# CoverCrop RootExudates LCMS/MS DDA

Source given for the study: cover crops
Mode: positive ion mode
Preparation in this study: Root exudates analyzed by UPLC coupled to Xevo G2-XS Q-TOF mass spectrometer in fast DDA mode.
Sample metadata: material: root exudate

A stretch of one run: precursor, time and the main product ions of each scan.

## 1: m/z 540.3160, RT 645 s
m/e	rel_int
59.049	38
69.069	38
85.070	54
108.084	71
115.118	46
117.097	77
125.988	45
134.092	57
207.124	41
249.146	43
257.039	38
297.224	41
299.130	55
323.140	86
341.172	43
347.228	39
385.100	43
385.772	77
420.735	43
425.362	50
434.037	46
481.314	100

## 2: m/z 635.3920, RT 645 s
m/e	rel_int
89.059	17
101.064	56
133.089	17
191.068	27
224.139	15
231.081	17
233.157	24
240.191	15
268.900	24
371.166	17
462.744	47
505.305	15
512.981	15
513.302	15
534.176	18
552.300	18
574.342	17
590.153	39
590.324	15
591.240	22
612.369	32
613.755	100

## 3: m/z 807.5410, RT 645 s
m/e	rel_int
143.076	4
184.062	1
184.073	5
184.082	11
295.247	2
440.225	2
481.362	3
505.074	2
557.354	2
584.823	2
591.259	1
625.953	2
650.428	3
690.470	3
744.986	2
762.057	2
772.534	1
772.560	3
790.539	2
790.570	2
790.598	1
807.544	100

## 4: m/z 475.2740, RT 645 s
m/e	rel_int
81.070	38
83.085	33
100.115	37
107.084	32
135.115	48
145.101	32
187.112	52
189.093	43
215.969	35
261.251	35
280.187	40
284.128	56
305.158	54
355.130	44
365.775	52
370.169	32
404.413	33
417.246	33
457.307	52
457.341	100
458.343	65
461.260	44

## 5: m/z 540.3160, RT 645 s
m/e	rel_int
89.065	66
95.048	25
117.095	37
123.105	31
125.067	28
143.160	34
175.136	100
177.112	33
189.110	27
219.133	66
224.116	27
244.998	31
256.962	28
339.015	57
351.287	30
422.169	25
426.324	26
441.232	26
455.269	28
475.801	49
511.313	37
532.707	30

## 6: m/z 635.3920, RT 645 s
m/e	rel_int
147.101	4
174.057	7
223.144	7
323.697	5
364.812	6
386.119	3
387.690	7
416.182	4
429.785	5
433.801	3
441.202	9
445.117	4
478.337	7
479.311	4
504.925	4
509.258	5
513.293	4
519.322	5
601.950	18
618.408	5
629.536	4
635.394	100

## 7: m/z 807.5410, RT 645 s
m/e	rel_int
184.078	21
191.000	3
349.286	3
353.212	4
364.959	2
374.303	2
405.135	5
457.228	3
547.351	3
566.248	3
575.143	2
588.354	4
650.424	3
650.448	11
650.463	3
763.496	3
768.270	3
770.746	3
772.572	2
790.554	8
790.577	5
807.532	100

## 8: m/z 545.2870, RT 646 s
m/e	rel_int
151.085	40
235.086	30
243.251	32
285.036	31
302.107	30
312.839	48
363.175	67
375.052	37
381.166	30
384.230	44
387.909	45
432.735	30
437.958	45
453.214	31
461.273	35
462.340	46
464.999	47
486.352	32
505.283	31
528.508	30
537.113	30
545.288	100

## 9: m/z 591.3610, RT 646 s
m/e	rel_int
118.086	70
133.080	65
171.142	58
251.232	70
272.111	100
282.882	62
289.149	62
317.077	62
357.092	55
397.246	67
414.292	65
415.761	60
424.139	67
447.760	70
451.227	60
463.165	60
469.446	55
495.222	55
508.459	85
563.857	77
569.371	82
582.325	55

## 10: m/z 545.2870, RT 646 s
m/e	rel_int
72.040	38
121.104	50
251.161	38
333.219	56
339.819	50
347.190	44
385.156	38
396.762	42
417.250	38
426.281	46
438.350	40
445.284	42
446.308	77
462.975	40
463.449	46
487.353	38
490.580	54
511.320	88
518.205	46
528.376	46
528.487	48
537.156	100

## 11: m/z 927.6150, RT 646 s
m/e	rel_int
390.322	1
453.187	1
575.287	1
642.112	1
678.310	1
687.710	1
705.385	1
730.871	1
732.631	1
737.155	1
746.489	1
776.555	1
859.525	1
876.341	2
877.526	1
887.374	1
901.964	1
907.458	2
915.459	1
919.124	2
922.475	1
927.610	100

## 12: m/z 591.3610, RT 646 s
m/e	rel_int
185.138	3
264.153	4
359.090	4
378.835	3
394.283	4
397.048	3
399.209	5
435.317	4
466.362	3
503.412	5
510.297	4
511.114	3
546.290	4
546.654	11
549.013	7
550.341	7
555.348	4
555.872	9
563.381	6
576.339	4
588.152	4
591.360	100

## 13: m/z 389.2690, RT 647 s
m/e	rel_int
83.081	25
92.060	35
106.068	30
120.086	25
135.122	68
147.119	30
174.066	28
187.157	34
193.092	30
229.166	100
236.930	30
248.927	49
271.178	45
275.160	35
284.213	30
309.240	28
321.031	30
347.244	52
348.199	41
349.162	58
349.210	96
349.286	42

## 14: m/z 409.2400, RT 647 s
m/e	rel_int
95.086	54
100.110	54
109.105	48
123.077	39
139.918	43
148.114	100
163.025	65
171.031	54
195.001	65
207.061	43
224.014	52
254.249	46
257.057	46
279.004	39
299.203	46
349.252	41
354.247	50
367.329	39
369.299	41
374.264	46
391.180	63
391.219	63

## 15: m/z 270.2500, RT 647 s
m/e	rel_int
88.077	24
102.092	12
116.106	12
116.113	17
124.998	8
132.086	5
146.961	5
151.109	5
155.091	5
171.099	6
187.007	8
189.008	5
200.200	100
200.214	21
201.167	5
227.085	5
227.147	5
228.233	14
235.147	8
253.102	5
256.085	8
256.129	7

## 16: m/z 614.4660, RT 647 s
m/e	rel_int
89.061	48
113.138	8
117.087	13
133.087	100
161.118	8
173.152	9
177.112	15
265.163	10
271.267	13
271.278	10
315.292	14
327.207	9
385.167	12
415.261	11
427.225	8
432.257	9
486.284	9
488.286	18
489.274	27
574.292	14
585.945	14
597.464	12

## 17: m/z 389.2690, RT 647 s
m/e	rel_int
89.061	49
125.096	47
151.989	55
154.088	38
161.094	51
167.091	47
170.014	70
170.065	38
183.068	45
230.110	40
258.189	74
297.029	45
297.188	43
330.243	43
335.105	100
341.306	40
343.266	74
348.163	53
349.159	51
354.270	45
362.246	51
382.344	55

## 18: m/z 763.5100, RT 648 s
m/e	rel_int
176.999	1
228.144	3
259.188	1
381.209	3
387.184	4
403.168	1
408.248	1
410.175	1
472.914	2
497.277	2
502.867	1
503.077	1
506.169	2
506.314	1
599.316	2
633.804	2
676.938	2
683.279	1
690.926	2
694.684	2
740.396	4
763.521	100

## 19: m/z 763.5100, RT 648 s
m/e	rel_int
103.066	1
208.085	1
287.166	1
311.052	1
340.257	1
389.120	1
401.194	2
417.685	3
523.219	2
525.134	3
564.347	1
565.524	1
588.731	1
607.189	1
613.333	2
624.413	1
653.805	2
719.044	1
738.177	2
746.385	3
747.395	1
763.518	100

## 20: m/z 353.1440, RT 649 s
m/e	rel_int
95.086	14
107.087	22
114.093	14
115.119	19
121.104	13
126.077	23
149.131	13
149.145	28
170.166	22
189.015	100
212.123	14
219.226	21
228.871	16
237.109	15
237.929	13
249.201	18
254.249	18
254.882	20
271.087	24
299.253	16
313.250	42
336.327	65

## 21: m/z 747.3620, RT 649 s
m/e	rel_int
114.932	4
133.085	6
175.141	5
283.024	3
297.141	3
385.175	25
386.176	8
401.154	3
425.187	3
468.268	4
572.945	4
574.681	5
588.079	5
622.023	3
692.969	3
707.022	3
707.412	12
718.921	3
729.465	5
730.550	3
738.993	5
747.368	100

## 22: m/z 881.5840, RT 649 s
m/e	rel_int
282.180	2
339.198	2
385.180	4
445.112	2
497.246	2
532.914	2
553.102	4
581.936	2
689.384	2
702.441	2
715.290	2
767.982	2
774.921	2
796.335	6
822.810	2
823.414	2
830.302	2
848.444	3
852.090	2
859.931	2
864.545	3
881.582	100

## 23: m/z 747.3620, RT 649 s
m/e	rel_int
133.085	9
177.106	3
257.142	3
306.244	4
353.188	4
375.998	5
385.173	38
385.198	4
385.238	3
401.151	6
408.165	3
422.357	6
517.300	4
525.611	4
567.350	10
577.336	4
647.282	4
647.302	4
661.126	4
673.377	4
731.492	4
747.365	100

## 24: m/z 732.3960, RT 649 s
m/e	rel_int
99.984	1
102.136	1
133.086	1
167.071	1
189.147	1
326.167	1
339.664	1
373.225	1
446.050	1
449.245	1
471.766	2
473.316	1
544.383	1
564.249	1
584.415	1
587.444	1
611.336	1
651.429	1
668.417	1
699.398	1
710.811	1
732.404	100

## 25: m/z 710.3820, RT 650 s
m/e	rel_int
102.063	1
105.077	1
148.954	1
169.089	1
174.165	1
177.109	1
311.247	1
326.117	1
375.191	1
385.180	1
440.274	1
449.741	1
458.210	1
534.352	1
574.300	1
583.879	1
637.373	1
650.442	1
658.386	1
688.993	1
696.902	1
710.390	100

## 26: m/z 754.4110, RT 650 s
m/e	rel_int
209.115	1
239.099	1
281.047	1
289.952	1
380.123	1
411.696	1
415.905	1
421.196	2
452.115	1
471.177	1
475.227	1
546.403	1
585.817	1
594.000	1
630.292	1
657.492	1
682.258	1
696.414	1
708.474	1
721.361	1
739.972	1
754.417	100

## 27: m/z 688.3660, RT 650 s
m/e	rel_int
145.132	1
177.114	1
259.178	1
327.151	1
353.182	1
359.202	1
373.208	1
385.189	1
453.889	1
471.244	1
488.230	1
566.346	1
573.672	1
603.415	1
606.962	1
624.411	1
628.822	1
632.950	1
647.303	1
648.113	1
661.533	1
688.376	100

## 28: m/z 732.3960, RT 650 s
m/e	rel_int
111.080	100
205.133	75
240.869	50
329.180	50
421.294	62
435.266	77
457.302	53
487.145	80
527.283	65
612.390	53
672.087	82

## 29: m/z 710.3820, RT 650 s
m/e	rel_int
105.072	1
328.118	1
401.133	1
448.177	1
542.130	1
551.278	1
610.525	1
660.574	1
695.189	1
710.391	100

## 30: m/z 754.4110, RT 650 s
m/e	rel_int
89.057	1
164.008	1
195.002	1
242.133	1
281.245	1
323.258	1
326.064	1
387.313	1
400.485	1
472.540	1
478.514	1
492.156	1
507.321	1
542.827	1
552.970	1
583.792	1
653.420	1
654.871	1
690.129	1
692.425	1
719.236	1
754.418	100

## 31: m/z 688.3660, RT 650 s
m/e	rel_int
133.086	65
252.124	28
277.859	28
479.063	30
519.073	39
555.485	36
556.742	40
575.292	100
615.399	42
636.353	76
648.272	40
685.829	33

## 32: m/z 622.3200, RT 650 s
m/e	rel_int
105.077	37
106.074	30
121.091	70
191.110	38
199.096	35
221.138	37
261.074	33
289.154	63
323.104	40
329.148	32
353.787	38
385.176	81
389.297	100
408.087	37
435.245	58
443.209	58
470.056	30
500.113	54
507.719	32
520.910	35
541.976	37
595.315	53

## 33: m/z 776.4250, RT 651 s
m/e	rel_int
105.066	1
309.224	1
385.152	1
385.182	1
397.194	1
415.142	2
427.226	1
529.984	1
537.292	1
596.456	1
639.432	1
660.821	2
678.608	1
682.888	4
695.446	2
735.349	2
736.780	2
749.457	1
753.427	1
761.798	1
770.724	1
776.425	100

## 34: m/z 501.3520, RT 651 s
m/e	rel_int
175.088	2
267.185	5
295.177	6
375.210	4
379.163	100
380.182	9
385.174	2
397.181	12
461.247	4
467.309	3

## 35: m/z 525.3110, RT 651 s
m/e	rel_int
97.071	25
133.083	68
133.090	53
133.099	26
156.034	30
213.050	25
250.180	32
269.242	31
327.209	39
357.098	38
382.200	27
385.172	100
386.201	37
396.720	27
399.286	31
424.298	29
443.145	25
443.165	53
463.187	27
466.396	30
495.302	27
496.815	30

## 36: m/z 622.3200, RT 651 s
m/e	rel_int
170.093	48
339.675	44
606.508	100

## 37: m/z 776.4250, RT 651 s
m/e	rel_int
199.135	1
301.078	1
315.726	1
378.307	2
385.188	3
444.206	1
447.195	1
518.337	1
542.120	1
586.006	1
615.247	1
639.355	1
677.555	2
682.360	1
694.387	1
719.026	1
719.471	1
735.209	2
759.399	1
760.776	1
768.019	2
776.434	100

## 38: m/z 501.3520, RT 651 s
m/e	rel_int
103.074	3
131.068	2
132.082	4
177.059	3
251.131	3
372.056	4
379.155	63
379.167	100
380.036	3
380.165	3
385.170	5
385.183	16
397.179	14
418.281	3
434.248	3
461.245	4
461.334	6
467.315	8
467.801	6
469.247	3
491.772	3
493.982	3

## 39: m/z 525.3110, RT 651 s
m/e	rel_int
89.062	100
113.131	38
133.083	56
219.142	30
282.149	38
285.152	38
296.291	87
304.025	44
309.160	40
327.189	60
357.095	44
363.240	31
389.281	35
425.380	85
441.219	36
442.950	43
444.152	82
481.196	33
496.333	61
497.341	35
503.333	83
507.787	39

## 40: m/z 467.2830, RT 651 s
m/e	rel_int
385.179	100
386.185	26

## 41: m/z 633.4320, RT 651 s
m/e	rel_int
89.065	53
103.053	25
105.073	90
105.078	61
144.079	27
164.113	27
193.128	24
373.234	42
451.306	27
455.349	49
468.325	24
471.810	81
477.276	27
551.508	35
562.873	32
581.014	27
583.904	24
600.317	44
600.812	42
612.320	30
612.399	27
620.421	100

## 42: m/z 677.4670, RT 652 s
m/e	rel_int
188.106	26
209.141	33
261.229	27
272.251	32
273.195	31
307.127	46
363.187	32
365.201	56
374.796	33
377.125	30
487.375	48
487.430	53
560.333	29
578.043	32
595.102	39
619.320	35
620.333	32
636.984	40
644.359	60
644.868	100
648.441	57
650.308	27

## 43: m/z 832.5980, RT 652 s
m/e	rel_int
101.060	100
117.096	14
159.097	6
159.108	12
160.117	5
175.132	8
217.142	33
275.183	6
333.231	8
590.350	8
652.333	5
667.385	6
736.087	11
747.370	6
754.441	5
798.449	12
803.764	6
815.590	8
816.579	6
823.473	6
825.384	6
832.596	48

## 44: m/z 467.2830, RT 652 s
m/e	rel_int
385.179	100
386.184	25

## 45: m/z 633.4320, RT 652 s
m/e	rel_int
105.072	90
120.087	36
175.109	33
203.166	36
204.106	38
245.132	35
260.163	39
312.216	38
332.931	42
336.953	48
390.236	48
391.248	49
449.294	35
486.708	45
503.380	38
551.152	49
553.320	35
589.079	35
600.317	57
600.331	100
600.819	41
630.863	39

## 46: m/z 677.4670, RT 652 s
m/e	rel_int
101.067	49
140.046	31
256.148	28
292.153	28
385.184	29
416.502	25
419.134	36
531.302	35
564.607	36
592.504	33
596.222	27
596.350	34
627.263	35
631.327	35
637.230	41
638.350	36
644.354	100
644.854	90
646.861	30
659.831	75
660.388	46
672.698	29

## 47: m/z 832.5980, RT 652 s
m/e	rel_int
101.060	100
101.068	22
117.090	5
159.101	24
159.112	4
217.140	16
217.151	3
233.175	5
275.176	5
275.191	18
367.264	4
433.996	3
447.880	5
679.883	4
749.438	5
770.551	6
788.652	3
791.264	4
792.987	4
814.440	4
815.598	7
832.604	29

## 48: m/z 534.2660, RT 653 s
m/e	rel_int
107.053	21
162.067	16
194.160	22
195.103	16
220.121	23
243.130	16
251.113	16
274.127	21
274.136	22
331.189	35
352.352	94
352.366	100
391.197	16
407.269	17
409.784	17
411.822	24
428.981	16
448.077	16
453.069	16
458.777	16
482.764	24
494.316	16

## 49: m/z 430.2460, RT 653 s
m/e	rel_int
80.953	53
93.066	39
105.070	41
108.041	55
145.102	49
158.086	39
173.058	57
205.118	53
213.010	45
215.142	88
237.057	43
257.113	53
260.097	47
275.220	100
281.111	47
305.172	47
315.142	49
324.136	43
389.197	59
389.227	41
402.312	51
403.116	57

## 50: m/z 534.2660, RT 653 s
m/e	rel_int
130.043	13
170.087	20
180.150	17
200.207	30
214.105	15
214.115	12
253.168	16
266.147	30
268.134	13
302.176	28
320.223	12
352.346	15
352.361	100
352.380	14
363.794	12
376.284	21
377.232	12
474.737	12
475.284	14
476.248	22
481.269	12
524.196	12

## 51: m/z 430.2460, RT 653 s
m/e	rel_int
103.056	82
123.116	36
205.083	38
212.158	33
217.022	61
218.117	34
220.204	70
277.251	49
284.262	39
288.100	54
298.253	38
331.169	34
349.349	39
382.776	43
389.279	49
389.307	44
390.105	34
394.319	34
411.102	54
413.238	36
415.249	38
417.322	100

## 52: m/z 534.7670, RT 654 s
m/e	rel_int
95.049	18
199.108	24
230.121	19
243.121	19
252.123	53
275.147	22
276.128	20
310.739	20
331.179	20
352.363	100
353.355	24
373.129	20
391.267	25
409.051	19
428.227	44
452.199	28
453.789	25
475.247	20
482.271	25
495.251	20
519.988	39
531.711	29

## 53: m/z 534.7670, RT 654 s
m/e	rel_int
87.061	32
139.073	29
156.082	29
181.102	28
181.143	48
246.149	28
265.132	28
281.142	42
313.085	30
347.174	30
352.338	44
352.360	100
352.375	34
356.192	63
359.857	48
370.271	32
385.179	46
429.225	26
489.308	27
492.236	26
493.289	36
512.821	37

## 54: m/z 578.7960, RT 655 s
m/e	rel_int
87.050	55
93.075	74
271.148	60
375.207	64
479.760	66
504.744	61
523.273	83
526.284	100
526.775	74

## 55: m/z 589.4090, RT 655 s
m/e	rel_int
105.073	42
106.074	32
107.090	40
188.104	32
200.122	100
275.130	42
289.069	43
297.038	52
303.163	59
333.072	43
385.180	57
386.178	34
389.256	35
401.174	34
401.991	30
500.259	36
527.334	33
531.390	45
532.273	51
543.352	49
548.319	59
553.474	33

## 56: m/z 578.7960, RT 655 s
m/e	rel_int
89.061	37
184.108	58
301.080	37
332.178	100
353.183	38
382.974	58
386.197	45
409.208	42
415.330	53
419.222	41
439.268	46
451.088	42
526.282	46
529.192	40

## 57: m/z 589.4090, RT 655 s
m/e	rel_int
85.103	35
103.036	31
105.071	33
105.079	60
153.097	42
269.233	32
290.078	31
323.097	68
353.235	56
372.083	33
404.245	40
410.348	100
430.260	38
433.339	37
470.249	35
479.234	35
511.688	32
532.396	47
556.288	42
556.299	95
561.402	36
567.308	32

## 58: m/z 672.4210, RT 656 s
m/e	rel_int
89.064	42
105.072	51
203.167	47
212.134	58
249.164	42
265.157	54
297.687	83
307.170	46
374.218	59
407.369	53
435.211	44
454.302	51
484.276	46
489.277	49
555.301	100
614.864	56
629.874	44
631.562	46
635.362	68
641.040	47
641.454	78
651.416	49

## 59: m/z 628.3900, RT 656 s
m/e	rel_int
89.058	38
124.088	22
133.087	36
142.172	40
201.191	43
285.284	24
322.213	26
381.784	31
385.168	33
401.158	50
416.277	27
441.423	26
473.268	25
504.758	100
567.287	42
578.311	27
592.259	23
596.857	30
598.387	48
611.371	28
611.490	70
614.692	27

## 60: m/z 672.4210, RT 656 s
m/e	rel_int
133.084	73
148.073	33
177.116	72
209.113	31
222.149	31
235.188	31
269.150	35
276.075	45
301.154	64
309.053	33
334.234	30
475.242	41
523.291	35
528.317	33
531.262	81
574.116	37
586.038	40
606.879	67
629.706	33
632.887	100
637.060	33
668.476	57
